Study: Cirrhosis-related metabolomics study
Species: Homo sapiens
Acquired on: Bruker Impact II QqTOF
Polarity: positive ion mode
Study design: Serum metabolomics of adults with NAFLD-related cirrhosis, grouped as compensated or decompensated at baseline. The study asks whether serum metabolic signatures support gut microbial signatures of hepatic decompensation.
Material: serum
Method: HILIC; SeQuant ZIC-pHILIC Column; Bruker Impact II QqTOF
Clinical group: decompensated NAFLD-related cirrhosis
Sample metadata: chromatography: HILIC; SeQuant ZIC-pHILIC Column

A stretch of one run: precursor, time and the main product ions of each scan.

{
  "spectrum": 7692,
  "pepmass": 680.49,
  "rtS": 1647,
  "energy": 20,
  "peaks": [[663.46, 1000], [664.47, 469], [665.47, 156]]
}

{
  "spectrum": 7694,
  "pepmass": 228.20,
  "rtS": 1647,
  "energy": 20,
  "peaks": [[67.06, 335], [69.07, 314], [81.07, 469], [83.09, 315], [95.09, 1000], [97.11, 265], [109.11, 469], [110.11, 100], [175.15, 161], [193.17, 152]]
}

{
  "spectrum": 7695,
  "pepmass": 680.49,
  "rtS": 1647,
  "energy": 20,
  "peaks": [[607.40, 251], [663.46, 1000], [664.47, 569], [665.46, 137]]
}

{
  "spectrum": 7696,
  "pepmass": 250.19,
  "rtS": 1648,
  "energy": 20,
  "peaks": [[149.03, 749], [250.19, 1000]]
}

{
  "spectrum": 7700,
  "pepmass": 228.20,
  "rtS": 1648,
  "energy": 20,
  "peaks": [[67.06, 368], [69.07, 256], [81.07, 358], [83.09, 364], [95.09, 1000], [97.11, 188], [109.11, 541], [137.10, 81], [175.15, 217], [193.17, 139]]
}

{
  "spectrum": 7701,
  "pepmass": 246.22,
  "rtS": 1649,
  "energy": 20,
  "peaks": [[246.21, 1000]]
}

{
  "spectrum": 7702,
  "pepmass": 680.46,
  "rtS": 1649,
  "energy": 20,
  "peaks": [[663.46, 1000], [664.47, 378], [665.47, 200]]
}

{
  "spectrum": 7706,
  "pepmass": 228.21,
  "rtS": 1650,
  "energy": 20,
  "peaks": [[67.06, 444], [69.07, 156], [81.07, 469], [83.09, 401], [93.08, 118], [95.09, 1000], [97.11, 247], [109.11, 495], [175.16, 223], [193.17, 137]]
}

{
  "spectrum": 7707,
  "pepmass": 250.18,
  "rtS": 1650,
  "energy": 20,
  "peaks": [[149.03, 454], [250.18, 1000]]
}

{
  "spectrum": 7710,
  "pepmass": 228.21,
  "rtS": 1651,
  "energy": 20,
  "peaks": [[67.06, 298], [69.07, 227], [81.07, 356], [83.09, 295], [95.09, 1000], [96.09, 102], [97.11, 206], [109.11, 328], [175.15, 239], [193.16, 83]]
}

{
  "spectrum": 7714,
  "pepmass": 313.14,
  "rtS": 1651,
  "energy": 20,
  "peaks": [[91.06, 1000]]
}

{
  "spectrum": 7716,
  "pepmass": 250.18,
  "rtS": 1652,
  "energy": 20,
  "peaks": [[250.18, 1000]]
}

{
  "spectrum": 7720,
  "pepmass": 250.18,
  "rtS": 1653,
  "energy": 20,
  "peaks": [[250.18, 1000]]
}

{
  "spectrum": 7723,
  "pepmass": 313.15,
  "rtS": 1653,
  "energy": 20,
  "peaks": [[91.06, 1000], [149.03, 618]]
}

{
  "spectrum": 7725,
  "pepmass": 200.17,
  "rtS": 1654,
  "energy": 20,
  "peaks": [[81.07, 708], [95.09, 1000], [119.02, 481]]
}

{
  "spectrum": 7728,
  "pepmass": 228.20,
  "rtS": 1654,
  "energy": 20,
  "peaks": [[67.06, 400], [69.07, 247], [81.07, 512], [83.09, 334], [93.07, 122], [95.09, 1000], [97.11, 273], [109.11, 376], [133.11, 103], [175.16, 225]]
}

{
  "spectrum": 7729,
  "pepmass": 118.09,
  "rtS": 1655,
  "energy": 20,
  "peaks": [[118.09, 1000]]
}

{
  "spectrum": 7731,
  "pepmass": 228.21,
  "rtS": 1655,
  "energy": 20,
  "peaks": [[67.06, 461], [69.07, 216], [81.07, 466], [83.09, 321], [95.09, 1000], [97.11, 146], [109.11, 573], [123.12, 106], [175.15, 188], [193.17, 145]]
}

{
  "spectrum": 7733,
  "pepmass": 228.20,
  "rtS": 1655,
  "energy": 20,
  "peaks": [[67.06, 467], [69.07, 270], [81.07, 414], [83.09, 384], [93.07, 117], [95.09, 1000], [97.11, 251], [109.11, 503], [175.15, 241], [193.17, 101]]
}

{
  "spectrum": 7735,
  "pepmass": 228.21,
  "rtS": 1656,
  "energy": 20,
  "peaks": [[67.06, 390], [69.07, 272], [81.07, 443], [83.09, 369], [95.09, 1000], [97.07, 94], [97.11, 236], [109.11, 483], [175.16, 171], [193.17, 121]]
}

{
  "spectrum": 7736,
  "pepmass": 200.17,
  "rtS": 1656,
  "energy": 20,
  "peaks": [[81.07, 1000], [95.09, 851]]
}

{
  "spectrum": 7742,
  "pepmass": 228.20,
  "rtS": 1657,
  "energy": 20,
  "peaks": [[67.06, 460], [69.07, 153], [81.07, 395], [83.09, 305], [93.07, 104], [95.09, 1000], [97.11, 212], [109.11, 497], [175.15, 224], [193.16, 147]]
}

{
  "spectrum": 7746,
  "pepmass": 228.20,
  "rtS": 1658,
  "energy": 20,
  "peaks": [[67.06, 371], [69.07, 187], [81.07, 573], [83.09, 443], [93.07, 140], [95.09, 1000], [97.11, 191], [109.11, 437], [175.15, 221], [193.17, 174]]
}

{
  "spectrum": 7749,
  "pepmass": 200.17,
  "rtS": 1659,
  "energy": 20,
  "peaks": [[95.09, 1000]]
}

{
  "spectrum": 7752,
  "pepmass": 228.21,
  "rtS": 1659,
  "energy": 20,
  "peaks": [[67.06, 579], [69.07, 206], [81.07, 566], [83.09, 253], [93.07, 148], [95.09, 1000], [97.11, 242], [109.11, 579], [175.16, 254], [193.17, 153]]
}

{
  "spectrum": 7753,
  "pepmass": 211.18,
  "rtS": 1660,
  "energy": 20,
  "peaks": [[95.09, 1000]]
}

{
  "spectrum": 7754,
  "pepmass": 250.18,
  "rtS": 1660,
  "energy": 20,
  "peaks": [[149.03, 457], [250.18, 1000]]
}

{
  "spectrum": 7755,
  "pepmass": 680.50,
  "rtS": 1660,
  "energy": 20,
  "peaks": [[607.40, 292], [663.46, 1000], [664.47, 451]]
}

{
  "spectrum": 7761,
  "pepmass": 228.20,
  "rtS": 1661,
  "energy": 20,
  "peaks": [[67.06, 351], [69.07, 155], [81.07, 580], [83.09, 280], [95.09, 1000], [96.09, 136], [97.11, 223], [109.11, 479], [175.15, 268], [193.17, 155]]
}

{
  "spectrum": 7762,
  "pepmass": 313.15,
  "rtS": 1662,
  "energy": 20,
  "peaks": [[91.06, 1000], [149.03, 302], [311.21, 295]]
}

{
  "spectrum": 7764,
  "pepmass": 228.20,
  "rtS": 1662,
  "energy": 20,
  "peaks": [[67.06, 331], [69.07, 141], [81.07, 329], [83.09, 369], [95.09, 1000], [97.11, 171], [109.11, 499], [151.15, 97], [175.15, 166], [193.17, 115]]
}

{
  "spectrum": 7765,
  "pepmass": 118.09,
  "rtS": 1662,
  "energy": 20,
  "peaks": [[118.09, 1000]]
}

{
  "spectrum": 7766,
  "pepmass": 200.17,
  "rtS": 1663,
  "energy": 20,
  "peaks": [[81.07, 831], [95.09, 1000]]
}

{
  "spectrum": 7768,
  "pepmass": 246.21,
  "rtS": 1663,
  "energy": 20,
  "peaks": [[226.18, 363], [246.21, 1000]]
}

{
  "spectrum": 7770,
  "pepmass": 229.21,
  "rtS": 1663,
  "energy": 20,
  "peaks": [[67.06, 367], [69.07, 240], [81.07, 425], [83.09, 315], [95.09, 1000], [97.11, 147], [109.11, 541], [151.15, 80], [175.15, 200], [193.17, 172]]
}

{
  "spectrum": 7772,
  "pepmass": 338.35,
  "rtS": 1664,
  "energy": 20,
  "peaks": [[114.07, 1000], [338.35, 997]]
}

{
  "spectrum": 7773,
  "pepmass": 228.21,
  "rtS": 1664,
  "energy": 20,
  "peaks": [[67.06, 469], [69.07, 296], [81.07, 442], [83.09, 324], [95.09, 1000], [97.11, 250], [109.11, 469], [133.11, 120], [175.15, 204], [193.17, 131]]
}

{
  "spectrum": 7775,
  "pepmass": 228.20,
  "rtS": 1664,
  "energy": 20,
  "peaks": [[67.06, 431], [69.07, 228], [81.07, 493], [83.09, 357], [95.09, 1000], [97.11, 218], [109.11, 557], [123.12, 108], [175.15, 220], [193.17, 125]]
}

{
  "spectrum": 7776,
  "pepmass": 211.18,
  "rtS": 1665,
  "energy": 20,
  "peaks": [[95.09, 1000]]
}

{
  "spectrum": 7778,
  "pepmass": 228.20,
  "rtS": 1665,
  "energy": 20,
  "peaks": [[67.06, 403], [69.07, 219], [81.07, 464], [83.09, 328], [93.07, 105], [95.09, 1000], [97.11, 254], [109.11, 549], [111.08, 103], [175.15, 213]]
}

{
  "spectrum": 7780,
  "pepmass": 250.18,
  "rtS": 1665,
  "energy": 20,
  "peaks": [[250.18, 1000]]
}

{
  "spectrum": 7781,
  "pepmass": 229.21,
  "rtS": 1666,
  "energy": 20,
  "peaks": [[67.06, 503], [69.07, 238], [81.07, 375], [83.09, 305], [93.07, 141], [95.09, 1000], [97.11, 202], [109.11, 542], [123.12, 120], [175.15, 187]]
}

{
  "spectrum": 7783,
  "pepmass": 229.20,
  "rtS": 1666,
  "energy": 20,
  "peaks": [[67.06, 415], [69.07, 209], [81.07, 459], [83.09, 314], [95.09, 1000], [97.11, 191], [109.11, 480], [111.08, 112], [175.15, 221], [193.17, 132]]
}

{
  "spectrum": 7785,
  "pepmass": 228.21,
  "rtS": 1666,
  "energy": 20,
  "peaks": [[67.06, 418], [69.07, 242], [81.07, 517], [83.09, 376], [95.09, 1000], [97.11, 231], [109.11, 574], [151.15, 154], [175.15, 236], [193.16, 177]]
}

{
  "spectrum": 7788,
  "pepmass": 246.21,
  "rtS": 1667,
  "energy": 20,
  "peaks": [[246.21, 1000]]
}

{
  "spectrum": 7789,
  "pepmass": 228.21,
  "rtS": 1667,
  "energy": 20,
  "peaks": [[67.06, 378], [69.07, 198], [81.07, 466], [83.09, 260], [95.09, 1000], [97.11, 166], [109.11, 519], [133.11, 93], [175.16, 180], [193.16, 113]]
}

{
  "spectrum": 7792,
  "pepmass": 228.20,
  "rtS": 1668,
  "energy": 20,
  "peaks": [[67.06, 296], [69.07, 220], [81.07, 388], [83.09, 324], [95.09, 1000], [96.09, 142], [97.11, 159], [109.11, 438], [175.16, 214], [193.16, 149]]
}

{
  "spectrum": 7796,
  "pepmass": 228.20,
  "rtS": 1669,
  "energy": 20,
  "peaks": [[67.06, 330], [69.07, 181], [81.07, 519], [83.09, 438], [95.09, 1000], [97.11, 206], [109.11, 609], [175.15, 211], [193.17, 127], [211.18, 116]]
}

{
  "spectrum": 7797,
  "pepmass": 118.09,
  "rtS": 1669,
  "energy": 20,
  "peaks": [[118.09, 1000]]
}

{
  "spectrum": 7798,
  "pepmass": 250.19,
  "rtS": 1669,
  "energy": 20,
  "peaks": [[149.03, 529], [250.18, 1000]]
}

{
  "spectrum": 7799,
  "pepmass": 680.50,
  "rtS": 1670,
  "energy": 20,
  "peaks": [[663.46, 1000], [664.47, 318]]
}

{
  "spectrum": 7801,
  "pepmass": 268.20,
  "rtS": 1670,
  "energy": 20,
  "peaks": [[223.98, 1000], [250.99, 971]]
}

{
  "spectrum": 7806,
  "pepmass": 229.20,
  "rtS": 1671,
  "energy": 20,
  "peaks": [[67.06, 449], [69.07, 208], [81.07, 518], [83.09, 358], [93.07, 164], [95.09, 1000], [97.11, 255], [109.11, 470], [175.15, 248], [193.17, 107]]
}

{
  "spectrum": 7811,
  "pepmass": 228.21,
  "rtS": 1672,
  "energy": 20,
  "peaks": [[67.06, 347], [69.07, 121], [81.07, 474], [83.09, 286], [93.07, 105], [95.09, 1000], [97.11, 175], [109.11, 453], [175.15, 190], [193.17, 109]]
}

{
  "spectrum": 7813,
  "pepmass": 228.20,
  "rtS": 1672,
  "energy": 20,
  "peaks": [[67.06, 400], [69.07, 253], [81.07, 432], [83.09, 333], [93.07, 100], [95.09, 1000], [97.11, 232], [109.11, 533], [175.15, 189], [193.17, 112]]
}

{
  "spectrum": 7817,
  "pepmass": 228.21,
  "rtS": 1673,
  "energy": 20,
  "peaks": [[67.06, 436], [69.07, 321], [81.07, 553], [83.09, 406], [95.09, 1000], [96.09, 132], [97.11, 214], [109.11, 668], [175.15, 198], [193.16, 137]]
}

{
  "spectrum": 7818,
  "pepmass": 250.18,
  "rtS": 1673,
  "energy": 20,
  "peaks": [[250.19, 1000]]
}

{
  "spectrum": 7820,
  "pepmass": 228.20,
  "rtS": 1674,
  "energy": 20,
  "peaks": [[67.06, 396], [69.07, 184], [81.07, 492], [83.09, 454], [95.09, 1000], [97.11, 216], [109.11, 385], [133.11, 116], [175.15, 249], [193.17, 155]]
}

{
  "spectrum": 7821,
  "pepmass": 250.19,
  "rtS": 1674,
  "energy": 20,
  "peaks": [[250.18, 1000]]
}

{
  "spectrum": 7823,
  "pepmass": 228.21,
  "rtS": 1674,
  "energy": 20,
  "peaks": [[67.06, 314], [69.07, 262], [81.07, 490], [83.09, 406], [93.08, 97], [95.09, 1000], [97.11, 276], [109.11, 423], [175.15, 198], [193.16, 105]]
}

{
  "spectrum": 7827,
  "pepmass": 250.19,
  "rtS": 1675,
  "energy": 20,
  "peaks": [[250.19, 1000]]
}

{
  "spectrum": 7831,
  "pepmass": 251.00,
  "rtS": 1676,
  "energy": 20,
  "peaks": [[250.18, 1000]]
}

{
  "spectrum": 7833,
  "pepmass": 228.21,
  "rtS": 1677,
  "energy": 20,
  "peaks": [[67.06, 427], [69.07, 286], [81.07, 409], [83.09, 432], [95.09, 1000], [97.11, 255], [109.11, 521], [111.09, 119], [175.15, 255], [193.16, 174]]
}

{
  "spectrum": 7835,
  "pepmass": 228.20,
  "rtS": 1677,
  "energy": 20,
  "peaks": [[67.06, 469], [69.07, 233], [81.07, 556], [83.09, 450], [95.09, 1000], [97.11, 243], [109.11, 553], [123.12, 140], [175.15, 248], [193.16, 145]]
}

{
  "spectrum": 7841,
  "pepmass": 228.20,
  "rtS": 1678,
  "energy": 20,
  "peaks": [[67.06, 458], [69.07, 219], [81.07, 428], [83.09, 320], [93.07, 94], [95.09, 1000], [97.11, 160], [109.11, 558], [175.15, 262], [193.17, 110]]
}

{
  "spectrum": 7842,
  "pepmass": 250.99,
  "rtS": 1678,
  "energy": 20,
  "peaks": [[250.18, 1000]]
}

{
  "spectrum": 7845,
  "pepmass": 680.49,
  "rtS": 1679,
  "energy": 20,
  "peaks": [[663.46, 1000], [664.47, 404]]
}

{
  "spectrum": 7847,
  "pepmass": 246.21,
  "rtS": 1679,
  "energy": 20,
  "peaks": [[246.21, 1000]]
}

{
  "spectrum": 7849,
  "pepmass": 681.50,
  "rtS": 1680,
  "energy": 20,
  "peaks": [[663.46, 1000], [664.46, 735]]
}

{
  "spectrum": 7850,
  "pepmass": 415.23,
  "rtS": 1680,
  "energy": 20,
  "peaks": [[119.09, 1000]]
}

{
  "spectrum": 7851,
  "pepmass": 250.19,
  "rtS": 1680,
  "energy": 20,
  "peaks": [[149.03, 630], [250.18, 1000]]
}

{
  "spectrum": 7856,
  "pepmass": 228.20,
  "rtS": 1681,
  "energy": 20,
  "peaks": [[67.06, 265], [69.07, 197], [81.07, 439], [83.09, 265], [93.07, 86], [95.09, 1000], [97.10, 105], [109.11, 396], [175.15, 174], [193.16, 97]]
}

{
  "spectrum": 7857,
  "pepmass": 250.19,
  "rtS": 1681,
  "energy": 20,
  "peaks": [[250.18, 1000]]
}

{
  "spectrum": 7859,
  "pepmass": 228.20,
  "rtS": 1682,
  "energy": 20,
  "peaks": [[67.06, 378], [69.07, 143], [81.07, 424], [83.09, 267], [95.09, 1000], [97.07, 97], [97.10, 138], [109.11, 405], [175.15, 229], [193.17, 113]]
}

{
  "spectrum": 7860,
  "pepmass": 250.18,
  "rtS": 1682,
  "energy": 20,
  "peaks": [[250.19, 1000]]
}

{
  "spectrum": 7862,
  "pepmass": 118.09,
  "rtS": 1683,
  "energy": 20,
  "peaks": [[118.09, 1000]]
}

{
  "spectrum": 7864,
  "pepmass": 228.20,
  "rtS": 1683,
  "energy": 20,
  "peaks": [[67.06, 404], [69.07, 315], [81.07, 426], [83.09, 367], [93.07, 140], [95.09, 1000], [97.11, 292], [109.11, 606], [175.15, 236], [193.16, 161]]
}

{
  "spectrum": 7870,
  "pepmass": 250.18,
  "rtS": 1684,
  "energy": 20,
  "peaks": [[250.19, 1000]]
}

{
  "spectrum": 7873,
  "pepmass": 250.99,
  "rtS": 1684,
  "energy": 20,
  "peaks": [[149.03, 1000]]
}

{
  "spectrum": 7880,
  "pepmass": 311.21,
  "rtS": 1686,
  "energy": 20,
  "peaks": [[91.06, 1000], [311.20, 469]]
}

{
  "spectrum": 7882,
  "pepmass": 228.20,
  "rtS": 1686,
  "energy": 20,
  "peaks": [[67.06, 333], [69.07, 164], [81.07, 587], [83.09, 276], [95.09, 1000], [97.11, 161], [109.11, 530], [123.12, 105], [175.15, 204], [193.17, 97]]
}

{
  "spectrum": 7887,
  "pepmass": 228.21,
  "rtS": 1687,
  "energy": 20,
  "peaks": [[67.06, 412], [69.07, 183], [81.07, 511], [83.09, 322], [95.09, 1000], [97.11, 247], [109.11, 502], [175.16, 226], [193.16, 157], [211.18, 85]]
}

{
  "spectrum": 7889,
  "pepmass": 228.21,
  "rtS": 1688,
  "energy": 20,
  "peaks": [[67.06, 417], [69.07, 320], [81.07, 471], [83.09, 473], [93.07, 147], [95.09, 1000], [97.11, 301], [109.11, 723], [175.15, 182], [193.17, 173]]
}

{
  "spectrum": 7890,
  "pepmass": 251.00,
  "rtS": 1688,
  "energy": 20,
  "peaks": [[250.18, 1000]]
}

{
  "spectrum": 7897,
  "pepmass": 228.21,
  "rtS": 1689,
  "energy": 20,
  "peaks": [[67.06, 373], [69.07, 259], [81.07, 466], [83.09, 263], [95.09, 1000], [97.11, 248], [109.11, 483], [123.12, 95], [175.15, 200], [193.17, 145]]
}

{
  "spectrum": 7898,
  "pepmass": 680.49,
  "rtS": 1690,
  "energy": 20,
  "peaks": [[607.40, 181], [663.46, 1000], [664.47, 506]]
}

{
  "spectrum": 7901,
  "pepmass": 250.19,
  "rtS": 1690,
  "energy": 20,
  "peaks": [[250.18, 1000]]
}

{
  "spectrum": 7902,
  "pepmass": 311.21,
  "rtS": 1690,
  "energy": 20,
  "peaks": [[91.06, 1000], [149.03, 668]]
}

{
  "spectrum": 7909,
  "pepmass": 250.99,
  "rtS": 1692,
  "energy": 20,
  "peaks": [[250.18, 1000]]
}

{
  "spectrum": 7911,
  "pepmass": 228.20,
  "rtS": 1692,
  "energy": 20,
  "peaks": [[67.06, 477], [69.07, 208], [81.07, 417], [83.09, 332], [93.07, 113], [95.09, 1000], [97.11, 151], [109.11, 490], [175.15, 197], [193.17, 120]]
}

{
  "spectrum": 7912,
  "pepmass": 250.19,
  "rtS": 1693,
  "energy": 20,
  "peaks": [[223.98, 768], [250.19, 1000]]
}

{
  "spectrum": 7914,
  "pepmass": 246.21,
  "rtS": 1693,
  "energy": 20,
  "peaks": [[81.07, 416], [246.21, 1000]]
}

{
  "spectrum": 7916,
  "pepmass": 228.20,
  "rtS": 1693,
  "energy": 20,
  "peaks": [[67.06, 447], [69.07, 210], [81.07, 405], [83.09, 347], [93.07, 102], [95.09, 1000], [97.11, 276], [109.11, 462], [175.16, 261], [193.17, 168]]
}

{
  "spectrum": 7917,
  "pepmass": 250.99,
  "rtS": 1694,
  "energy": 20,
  "peaks": [[250.19, 1000]]
}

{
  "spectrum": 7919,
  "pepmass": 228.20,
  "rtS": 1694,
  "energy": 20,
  "peaks": [[67.06, 306], [69.07, 209], [81.07, 451], [83.09, 338], [93.07, 132], [95.09, 1000], [97.11, 208], [109.11, 578], [123.12, 128], [175.15, 212]]
}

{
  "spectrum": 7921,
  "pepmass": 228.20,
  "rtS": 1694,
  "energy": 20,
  "peaks": [[67.06, 342], [69.07, 216], [81.07, 332], [83.09, 294], [95.09, 1000], [97.11, 226], [109.11, 420], [123.12, 84], [133.11, 98], [175.16, 208]]
}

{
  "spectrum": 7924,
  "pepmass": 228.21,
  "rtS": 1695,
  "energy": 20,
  "peaks": [[67.06, 347], [69.07, 189], [81.07, 457], [83.09, 356], [93.07, 95], [95.09, 1000], [97.11, 161], [109.11, 556], [175.16, 187], [193.17, 102]]
}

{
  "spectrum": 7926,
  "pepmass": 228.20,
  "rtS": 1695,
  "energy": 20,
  "peaks": [[67.06, 429], [69.07, 197], [81.07, 514], [83.09, 351], [95.09, 1000], [97.11, 219], [109.11, 428], [123.12, 109], [175.15, 215], [193.16, 154]]
}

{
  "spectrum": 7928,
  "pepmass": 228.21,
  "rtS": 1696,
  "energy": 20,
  "peaks": [[67.06, 294], [69.07, 213], [81.07, 499], [83.09, 399], [93.07, 167], [95.09, 1000], [97.11, 228], [109.11, 518], [111.08, 112], [175.16, 244]]
}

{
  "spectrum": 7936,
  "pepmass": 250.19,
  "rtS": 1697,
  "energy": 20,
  "peaks": [[250.19, 1000]]
}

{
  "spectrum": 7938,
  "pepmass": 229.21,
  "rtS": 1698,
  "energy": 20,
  "peaks": [[67.06, 462], [69.07, 171], [81.07, 563], [83.09, 321], [95.09, 1000], [97.11, 228], [109.11, 382], [119.09, 110], [123.12, 126], [175.15, 291]]
}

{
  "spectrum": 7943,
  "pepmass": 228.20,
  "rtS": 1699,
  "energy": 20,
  "peaks": [[67.06, 438], [69.07, 158], [81.07, 558], [83.09, 312], [95.09, 1000], [97.07, 105], [97.11, 211], [109.11, 476], [175.15, 228], [193.16, 115]]
}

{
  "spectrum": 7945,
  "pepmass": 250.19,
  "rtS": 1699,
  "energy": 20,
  "peaks": [[250.18, 1000]]
}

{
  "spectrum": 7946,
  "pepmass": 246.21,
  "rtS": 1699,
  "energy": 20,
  "peaks": [[246.21, 1000]]
}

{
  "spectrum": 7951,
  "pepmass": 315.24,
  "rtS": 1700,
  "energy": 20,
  "peaks": [[91.06, 1000], [315.24, 644]]
}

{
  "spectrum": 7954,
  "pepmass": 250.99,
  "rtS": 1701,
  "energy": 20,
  "peaks": [[223.98, 1000]]
}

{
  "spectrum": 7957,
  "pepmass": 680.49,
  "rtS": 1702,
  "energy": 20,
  "peaks": [[663.46, 1000], [664.47, 540]]
}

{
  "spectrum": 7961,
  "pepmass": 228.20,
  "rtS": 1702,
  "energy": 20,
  "peaks": [[67.06, 466], [69.07, 247], [81.07, 543], [83.09, 305], [95.09, 1000], [97.11, 203], [109.11, 437], [111.09, 110], [175.16, 153], [193.17, 165]]
}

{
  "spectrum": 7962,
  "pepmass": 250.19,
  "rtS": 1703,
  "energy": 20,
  "peaks": [[223.98, 635], [250.19, 1000]]
}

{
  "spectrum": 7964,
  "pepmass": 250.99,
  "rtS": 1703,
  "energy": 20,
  "peaks": [[223.98, 1000]]
}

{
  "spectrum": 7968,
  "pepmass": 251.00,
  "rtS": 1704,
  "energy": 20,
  "peaks": [[241.99, 1000]]
}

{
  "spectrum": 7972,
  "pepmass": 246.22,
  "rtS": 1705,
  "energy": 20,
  "peaks": [[88.08, 317], [246.21, 1000]]
}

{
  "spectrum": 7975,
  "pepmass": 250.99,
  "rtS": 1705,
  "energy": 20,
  "peaks": [[241.99, 1000]]
}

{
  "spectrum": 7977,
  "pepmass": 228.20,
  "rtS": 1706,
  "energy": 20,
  "peaks": [[67.06, 448], [69.07, 269], [81.07, 494], [83.09, 386], [93.07, 173], [95.09, 1000], [97.11, 265], [109.11, 613], [175.15, 349], [193.16, 158]]
}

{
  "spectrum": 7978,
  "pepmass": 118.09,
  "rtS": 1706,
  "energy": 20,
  "peaks": [[72.09, 1000]]
}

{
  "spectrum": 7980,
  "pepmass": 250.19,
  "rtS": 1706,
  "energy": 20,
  "peaks": [[223.98, 923], [250.18, 1000]]
}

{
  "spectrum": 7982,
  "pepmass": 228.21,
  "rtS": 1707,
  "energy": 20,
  "peaks": [[67.06, 351], [69.07, 236], [81.07, 614], [83.09, 365], [93.07, 154], [95.09, 1000], [97.11, 191], [109.11, 516], [137.10, 119], [175.16, 272]]
}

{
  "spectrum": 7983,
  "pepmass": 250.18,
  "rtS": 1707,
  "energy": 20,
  "peaks": [[223.98, 1000]]
}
